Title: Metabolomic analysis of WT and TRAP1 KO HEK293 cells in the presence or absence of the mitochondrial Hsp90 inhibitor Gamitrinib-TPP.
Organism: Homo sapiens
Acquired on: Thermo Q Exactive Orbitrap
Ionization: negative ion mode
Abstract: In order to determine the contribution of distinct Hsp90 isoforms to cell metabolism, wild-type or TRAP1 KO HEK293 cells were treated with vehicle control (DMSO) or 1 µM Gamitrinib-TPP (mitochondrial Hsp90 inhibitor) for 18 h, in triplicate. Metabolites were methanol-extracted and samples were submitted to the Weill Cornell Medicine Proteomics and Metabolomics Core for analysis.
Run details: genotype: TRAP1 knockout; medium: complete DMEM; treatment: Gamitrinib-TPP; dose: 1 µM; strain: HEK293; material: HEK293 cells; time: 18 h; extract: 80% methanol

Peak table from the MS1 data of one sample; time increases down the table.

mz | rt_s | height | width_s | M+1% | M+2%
194.989 | 855 | 3.2e4 | 301 | - | -
138.980 | 857 | 7.1e4 | 52 | - | -
330.880 | 857 | 3.0e4 | 16 | - | -
440.133 | 858 | 3.2e5 | 16 | 21 | -
396.854 | 858 | 7.9e4 | 54 | - | -
513.022 | 858 | 5.6e4 | 13 | - | -
141.013 | 858 | 2.9e4 | 21 | - | -
134.018 | 858 | 2.7e4 | 9 | - | -
234.976 | 858 | 2.6e4 | 20 | - | -
256.918 | 858 | 2.5e4 | 7 | - | -
219.563 | 859 | 1.2e5 | 17 | 32 | -
588.078 | 859 | 9.1e4 | 16 | - | -
209.031 | 859 | 3.6e4 | 22 | - | -
385.975 | 859 | 2.6e4 | 22 | - | -
294.906 | 861 | 6.6e4 | 55 | - | -
459.066 | 861 | 4.3e4 | 10 | - | -
165.041 | 861 | 3.8e4 | 26 | - | -
443.071 | 861 | 3.8e4 | 12 | - | -
164.952 | 861 | 3.7e4 | 17 | - | -
195.008 | 861 | 2.8e4 | 12 | - | -
502.984 | 862 | 6.7e4 | 13 | - | -
543.001 | 862 | 3.6e4 | 9 | - | -
465.983 | 862 | 2.9e4 | 13 | - | -
372.884 | 862 | 2.7e4 | 22 | - | -
164.036 | 862 | 2.7e4 | 10 | - | -
607.177 | 863 | 3.6e5 | 10 | 23 | -
275.089 | 863 | 2.8e5 | 14 | 13 | -
325.065 | 863 | 2.1e5 | 14 | 14 | -
400.067 | 863 | 1.2e5 | 13 | - | -
276.895 | 863 | 1.1e5 | 56 | - | -
162.956 | 863 | 8.4e4 | 18 | - | -
539.005 | 863 | 8.2e4 | 14 | - | -
272.884 | 863 | 7.2e4 | 26 | - | -
479.038 | 863 | 7.0e4 | 14 | - | -
520.994 | 863 | 5.9e4 | 14 | - | -
467.047 | 863 | 5.4e4 | 12 | - | -
521.019 | 863 | 5.3e4 | 14 | - | -
381.061 | 863 | 3.9e4 | 10 | - | -
139.938 | 863 | 3.6e4 | 20 | - | -
380.869 | 863 | 3.5e4 | 21 | - | -
408.892 | 863 | 3.4e4 | 42 | - | -
246.981 | 863 | 3.0e4 | 29 | - | -
182.046 | 863 | 2.7e4 | 18 | - | -
423.043 | 864 | 1.1e5 | 14 | - | -
385.065 | 864 | 5.5e4 | 10 | - | -
75.773 | 864 | 4.6e4 | 12 | - | -
467.006 | 864 | 3.8e4 | 9 | - | -
339.200 | 864 | 3.5e4 | 65 | - | -
478.829 | 864 | 3.4e4 | 18 | - | -
557.017 | 864 | 3.3e4 | 12 | - | -
480.829 | 864 | 3.2e4 | 12 | - | -
173.046 | 864 | 3.1e4 | 55 | - | -
248.973 | 864 | 2.7e4 | 10 | - | -
139.999 | 864 | 2.6e4 | 58 | - | -
233.979 | 866 | 3.8e4 | 28 | - | -
110.940 | 866 | 2.8e4 | 28 | - | -
410.880 | 866 | 2.5e4 | 14 | - | -
303.060 | 866 | 2.5e4 | 10 | - | -
298.932 | 867 | 1.9e5 | 60 | - | -
238.911 | 867 | 4.9e4 | 55 | - | -
380.935 | 867 | 4.8e4 | 31 | - | -
364.961 | 867 | 3.9e4 | 46 | - | -
167.046 | 867 | 2.4e4 | 7 | - | -
282.957 | 868 | 8.5e4 | 13 | - | -
210.932 | 868 | 7.4e4 | 21 | - | -
320.914 | 868 | 4.3e4 | 54 | - | -
118.970 | 868 | 3.3e4 | 34 | - | -
243.062 | 868 | 3.2e4 | 7 | - | -
164.957 | 868 | 2.8e4 | 30 | - | -
185.155 | 868 | 2.6e4 | 13 | - | -
205.072 | 868 | 2.6e4 | 17 | - | -
208.935 | 870 | 1.8e5 | 31 | - | -
278.932 | 870 | 3.4e4 | 25 | - | -
97.030 | 870 | 3.3e4 | 278 | - | -
158.989 | 870 | 3.3e4 | 11 | - | -
353.005 | 870 | 3.1e4 | 11 | - | -
271.057 | 870 | 2.9e4 | 7 | - | -
132.954 | 870 | 2.6e4 | 51 | - | -
262.954 | 871 | 1.3e5 | 16 | - | -
276.950 | 871 | 3.6e4 | 50 | - | -
233.155 | 871 | 3.5e4 | 270 | - | -
292.946 | 871 | 2.7e4 | 12 | - | -
276.932 | 871 | 2.6e4 | 28 | - | -
289.068 | 872 | 1.1e5 | 11 | - | -
283.055 | 872 | 3.3e4 | 9 | - | -
145.026 | 872 | 3.2e4 | 288 | - | -
200.955 | 872 | 3.2e4 | 31 | - | -
292.959 | 872 | 2.6e4 | 12 | - | -
229.047 | 874 | 1.9e5 | 13 | - | -
340.931 | 874 | 3.9e4 | 9 | - | -
139.040 | 874 | 3.7e4 | 49 | - | -
205.035 | 875 | 1.5e5 | 16 | - | -
323.929 | 875 | 5.6e4 | 24 | - | -
366.927 | 875 | 5.0e4 | 29 | - | -
429.055 | 875 | 2.4e4 | 7 | - | -
400.907 | 876 | 1.0e5 | 25 | - | -
228.921 | 876 | 8.3e4 | 17 | - | -
186.965 | 876 | 8.1e4 | 22 | - | -
358.860 | 876 | 6.5e4 | 21 | - | -
166.967 | 876 | 4.4e4 | 12 | - | -
415.040 | 876 | 3.6e4 | 8 | - | -
154.026 | 876 | 3.1e4 | 292 | - | -
457.051 | 876 | 2.7e4 | 7 | - | -
359.040 | 876 | 2.7e4 | 5 | - | -
385.975 | 876 | 2.5e4 | 32 | - | -
156.042 | 876 | 2.4e4 | 9 | - | -
156.936 | 878 | 1.3e5 | 25 | - | -
210.972 | 878 | 5.3e4 | 20 | - | -
287.954 | 878 | 5.3e4 | 25 | - | -
345.025 | 878 | 5.1e4 | 11 | - | -
96.988 | 878 | 3.9e4 | 247 | - | -
387.035 | 878 | 3.0e4 | 5 | - | -
155.035 | 878 | 2.6e4 | 25 | - | -
288.950 | 879 | 2.0e5 | 22 | - | -
238.901 | 879 | 1.7e5 | 21 | - | -
158.010 | 879 | 5.8e4 | 25 | - | -
352.969 | 879 | 5.7e4 | 16 | - | -
286.925 | 879 | 3.6e4 | 12 | - | -
166.982 | 879 | 3.3e4 | 9 | - | -
254.875 | 879 | 2.6e4 | 5 | - | -
216.919 | 880 | 3.4e5 | 18 | - | -
324.919 | 880 | 2.2e5 | 21 | - | -
200.944 | 880 | 1.4e5 | 43 | - | -
314.896 | 880 | 1.1e5 | 17 | - | -
336.878 | 880 | 9.9e4 | 18 | - | -
246.949 | 880 | 8.1e4 | 22 | - | -
188.957 | 880 | 5.8e4 | 17 | - | -
246.942 | 880 | 4.6e4 | 12 | - | -
286.934 | 880 | 4.3e4 | 16 | - | -
260.883 | 880 | 3.9e4 | 18 | - | -
320.904 | 880 | 3.7e4 | 17 | - | -
316.878 | 880 | 3.7e4 | 46 | - | -
96.966 | 880 | 3.3e4 | 25 | - | -
298.922 | 880 | 2.7e4 | 20 | - | -
289.950 | 880 | 2.4e4 | 12 | - | -
282.953 | 882 | 1.9e5 | 17 | - | -
148.965 | 882 | 1.5e5 | 20 | - | -
245.951 | 882 | 1.0e5 | 24 | - | -
256.971 | 882 | 5.7e4 | 13 | - | -
218.905 | 882 | 5.2e4 | 13 | - | -
238.892 | 882 | 4.9e4 | 12 | - | -
260.873 | 882 | 3.1e4 | 10 | - | -
232.893 | 882 | 3.1e4 | 14 | - | -
408.869 | 882 | 3.0e4 | 17 | - | -
266.900 | 882 | 2.9e4 | 10 | - | -
217.948 | 882 | 2.8e4 | 14 | - | -
198.908 | 882 | 2.8e4 | 10 | - | -
394.924 | 883 | 2.2e5 | 13 | - | -
195.927 | 883 | 9.9e4 | 12 | - | -
342.920 | 883 | 8.1e4 | 12 | - | -
376.914 | 883 | 6.2e4 | 13 | - | -
336.869 | 883 | 5.9e4 | 13 | - | -
96.965 | 883 | 5.3e4 | 39 | - | -
232.884 | 883 | 4.7e4 | 12 | - | -
178.922 | 883 | 4.4e4 | 10 | - | -
91.030 | 883 | 3.9e4 | 211 | - | -
119.039 | 883 | 2.9e4 | 34 | - | -
306.899 | 883 | 2.9e4 | 7 | - | -
324.909 | 884 | 1.8e5 | 12 | - | -
178.963 | 884 | 1.5e5 | 18 | - | -
535.085 | 884 | 6.9e4 | 16 | 45 | -
118.942 | 884 | 6.7e4 | 18 | - | -
246.957 | 884 | 5.3e4 | 21 | - | -
176.933 | 885 | 1.3e5 | 12 | - | -
218.945 | 885 | 9.8e4 | 18 | - | -
245.957 | 885 | 5.7e4 | 20 | - | -
176.917 | 885 | 5.4e4 | 12 | - | -
269.950 | 885 | 4.1e4 | 11 | - | -
263.959 | 885 | 3.0e4 | 13 | - | -
79.957 | 885 | 2.5e4 | 12 | - | -
272.915 | 887 | 3.4e5 | 20 | - | -
254.904 | 887 | 3.2e5 | 17 | - | -
175.937 | 887 | 2.1e5 | 18 | - | -
271.925 | 887 | 1.9e5 | 26 | - | -
196.932 | 887 | 1.3e5 | 14 | - | -
332.881 | 887 | 1.0e5 | 17 | - | -
97.960 | 887 | 8.2e4 | 18 | - | -
384.886 | 887 | 7.4e4 | 21 | - | -
314.871 | 887 | 5.7e4 | 20 | - | -
246.932 | 887 | 5.4e4 | 13 | - | -
299.956 | 887 | 5.3e4 | 13 | - | -
402.896 | 887 | 4.4e4 | 21 | - | -
372.985 | 887 | 4.4e4 | 9 | - | -
256.900 | 887 | 2.7e4 | 9 | - | -
442.017 | 888 | 1.7e5 | 18 | - | -
240.977 | 888 | 1.7e5 | 18 | - | -
350.891 | 888 | 8.6e4 | 20 | - | -
156.927 | 888 | 2.5e4 | 11 | - | -
128.072 | 888 | 2.4e4 | 13 | - | -
281.972 | 889 | 4.1e5 | 17 | 22 | -
564.955 | 889 | 1.7e5 | 18 | 28 | -
386.095 | 889 | 8.7e4 | 26 | 36 | -
624.908 | 889 | 8.0e4 | 17 | - | -
586.937 | 889 | 4.0e4 | 16 | - | -
580.939 | 889 | 3.7e4 | 17 | - | -
773.211 | 889 | 3.7e4 | 25 | - | -
722.883 | 889 | 2.9e4 | 12 | - | -
330.892 | 891 | 1.8e5 | 26 | - | -
602.924 | 891 | 1.4e5 | 18 | - | -
253.914 | 891 | 1.0e5 | 22 | - | -
